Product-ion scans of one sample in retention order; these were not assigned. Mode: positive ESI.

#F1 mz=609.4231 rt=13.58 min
259.134|2
296.337|2
310.341|5
311.301|2
312.332|2
369.206|4
370.207|2
441.233|4
566.573|2
606.426|4
607.104|2
607.451|3
607.510|2
609.419|100

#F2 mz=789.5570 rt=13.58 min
235.099|12
279.090|10
297.110|5
505.283|7
565.292|8
566.305|5
617.404|4
677.426|11
678.442|6
729.529|10
730.532|5
786.589|20
787.598|14
789.554|100

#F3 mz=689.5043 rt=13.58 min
353.122|10
391.188|8
465.242|21
467.262|7
577.372|44
578.382|13
579.387|7
633.440|8
669.598|7
686.365|8
686.499|28
687.446|11
687.516|26
689.500|100

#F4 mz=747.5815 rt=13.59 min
364.176|4
521.313|5
523.324|17
614.378|5
633.436|8
635.450|26
709.381|9
710.387|8
710.569|5
743.551|6
745.373|5
745.504|7
745.564|22
747.575|100

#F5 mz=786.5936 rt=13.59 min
235.098|33
279.088|68
280.092|18
297.105|37
505.276|18
544.323|20
617.401|26
674.463|32
677.423|36
729.534|33
730.536|15
784.519|16
784.569|39
786.592|100

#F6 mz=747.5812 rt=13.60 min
505.321|5
522.305|4
523.323|6
635.451|35
636.450|6
637.448|5
709.380|6
710.388|7
711.377|4
743.589|5
744.572|5
745.510|9
745.568|9
747.577|100

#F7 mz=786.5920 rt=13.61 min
207.104|44
217.086|14
235.097|34
261.077|16
279.088|83
280.090|15
297.099|26
298.101|14
353.161|17
505.284|21
617.408|21
677.426|48
729.528|57
786.588|100

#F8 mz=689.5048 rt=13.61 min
174.058|8
374.268|8
414.303|7
465.240|8
577.369|16
578.369|13
579.383|13
580.398|8
686.512|8
686.558|10
686.632|8
687.448|9
687.499|11
689.498|100

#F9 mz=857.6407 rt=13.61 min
146.117|4
596.422|9
789.555|9
815.509|4
853.549|4
854.497|5
854.555|9
854.657|7
855.639|11
855.827|5
857.640|100

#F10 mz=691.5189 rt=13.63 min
174.059|6
465.248|8
466.250|4
467.260|7
468.274|4
577.377|4
578.372|5
579.388|16
580.389|8
581.390|5
688.530|4
689.497|27
689.579|6
691.512|100

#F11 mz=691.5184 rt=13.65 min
459.377|4
465.243|9
467.263|7
468.275|5
521.309|7
577.370|9
579.384|21
580.383|11
581.391|5
688.473|5
688.534|6
689.500|25
689.669|5
691.510|100

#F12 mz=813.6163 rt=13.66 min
146.117|44
272.697|71
438.286|99
535.270|47
551.425|52
602.508|74
666.562|64
809.548|46
810.532|100
810.611|75
810.800|49
811.481|54
811.620|54
811.685|92

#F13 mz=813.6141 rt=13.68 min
146.116|10
191.203|5
236.100|5
311.308|5
326.165|5
392.272|6
550.416|6
577.411|4
762.976|4
810.583|5
811.529|6
811.585|6
811.662|5
813.607|100

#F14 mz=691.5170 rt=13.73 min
414.306|10
447.225|10
447.290|7
465.246|7
466.249|15
467.266|7
577.376|23
579.394|13
687.537|9
688.560|7
688.624|8
689.499|64
689.661|8
691.510|100

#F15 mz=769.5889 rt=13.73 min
233.082|6
264.271|7
279.088|9
353.159|8
467.299|4
480.336|4
554.408|5
595.406|4
596.413|5
750.521|5
765.505|4
767.604|6
767.759|4
769.581|100

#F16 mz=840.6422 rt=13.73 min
143.085|16
189.092|23
207.102|22
219.068|18
233.081|26
261.075|28
279.087|100
297.098|58
561.343|17
651.478|18
673.462|28
728.494|25
733.498|26
785.589|50

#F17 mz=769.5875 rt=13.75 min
205.087|5
214.156|3
233.086|7
261.077|4
264.268|7
279.088|8
280.095|4
297.102|6
361.241|4
765.551|4
766.534|4
767.505|4
767.608|8
769.583|100

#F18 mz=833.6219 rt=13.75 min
309.131|8
435.245|5
829.691|10
829.820|5
830.619|15
831.132|7
831.623|12
831.666|9
833.614|100

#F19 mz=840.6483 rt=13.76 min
189.095|18
207.107|25
233.082|28
251.095|18
279.087|100
297.096|39
651.484|22
673.468|15
733.486|14
763.614|28
785.595|23
786.613|15
837.546|16
838.584|15

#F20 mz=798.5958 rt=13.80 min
146.116|22
244.133|16
301.228|16
396.337|18
462.207|19
500.253|15
574.334|29
686.467|41
686.549|11
687.466|37
688.464|18
795.597|100
795.659|20
796.599|71

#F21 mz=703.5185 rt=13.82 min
350.149|3
461.262|3
479.260|8
480.268|5
591.388|23
592.390|9
593.394|6
683.622|3
684.513|3
699.642|4
701.321|3
701.429|5
701.561|5
703.510|100

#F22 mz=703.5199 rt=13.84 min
367.137|1
423.208|2
461.249|2
479.263|11
480.259|4
591.385|25
592.393|14
593.391|2
594.386|2
699.647|1
700.659|1
701.461|2
701.521|2
703.512|100

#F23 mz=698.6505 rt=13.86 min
163.076|14
209.077|16
327.143|19
367.137|15
383.199|15
439.268|14
441.306|18
479.264|45
551.392|20
591.381|100
592.394|20
647.451|16
695.609|24
696.748|21

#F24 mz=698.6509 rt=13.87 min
181.049|24
207.062|12
253.071|36
309.131|18
327.147|19
383.198|12
439.265|13
461.246|18
479.262|67
517.321|16
551.396|11
591.386|100
592.391|22
696.735|20

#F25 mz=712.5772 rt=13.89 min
123.116|3
181.050|2
251.124|3
271.164|2
331.219|3
708.525|4
708.740|2
709.556|4
710.599|10
710.737|2
712.572|100

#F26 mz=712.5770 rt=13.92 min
122.115|2
146.118|4
181.050|3
247.832|2
268.161|2
457.299|2
678.673|2
691.602|2
708.593|1
709.553|3
709.635|2
710.607|5
710.752|2
712.570|100

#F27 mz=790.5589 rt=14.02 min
122.097|10
123.097|9
128.107|100
128.143|4
129.111|14
130.160|12
190.093|6
495.268|8
497.260|7
552.326|4
663.456|13
664.474|5
786.626|4
790.551|7

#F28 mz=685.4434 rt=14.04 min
495.261|1
496.262|1
497.272|1
666.449|1
672.068|1
685.436|100

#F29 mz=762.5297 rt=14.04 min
102.127|9
439.205|14
440.207|11
495.266|67
496.270|39
551.329|34
552.329|14
607.387|19
608.392|14
663.454|100
664.452|46
665.458|10
725.379|15
759.575|16

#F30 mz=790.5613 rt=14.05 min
122.096|9
123.097|7
124.088|11
126.065|4
128.107|100
128.143|5
129.111|12
130.158|9
439.204|4
495.266|9
551.327|6
663.448|12
664.454|11
665.455|4

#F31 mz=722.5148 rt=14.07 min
495.266|14
496.269|5
551.328|6
663.454|18
664.456|10
685.437|100
686.440|25

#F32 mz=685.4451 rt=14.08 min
685.364|1
685.437|100

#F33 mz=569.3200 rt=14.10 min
262.251|8
263.156|6
263.258|11
264.266|5
311.297|5
345.149|6
468.291|7
548.528|12
549.526|7
553.271|7
566.275|4
567.296|27
567.473|4
569.314|100

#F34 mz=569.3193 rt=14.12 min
214.158|9
263.263|14
265.270|12
451.209|6
465.221|6
495.248|11
548.522|11
550.518|5
566.555|7
566.607|6
566.763|6
567.293|36
567.426|11
569.313|100

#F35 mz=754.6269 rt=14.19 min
163.077|24
181.049|49
181.084|24
207.063|31
209.079|45
235.060|63
253.069|92
271.080|38
383.205|78
495.331|100
535.322|45
607.456|26
647.447|96
752.613|26

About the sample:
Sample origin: Cyanobacteria
Mass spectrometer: maXis
Preparation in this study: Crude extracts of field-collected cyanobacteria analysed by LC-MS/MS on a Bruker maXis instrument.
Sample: method: maXis LC-MS/MS; material: field-collected marine cyanobacteria crude extract
Project: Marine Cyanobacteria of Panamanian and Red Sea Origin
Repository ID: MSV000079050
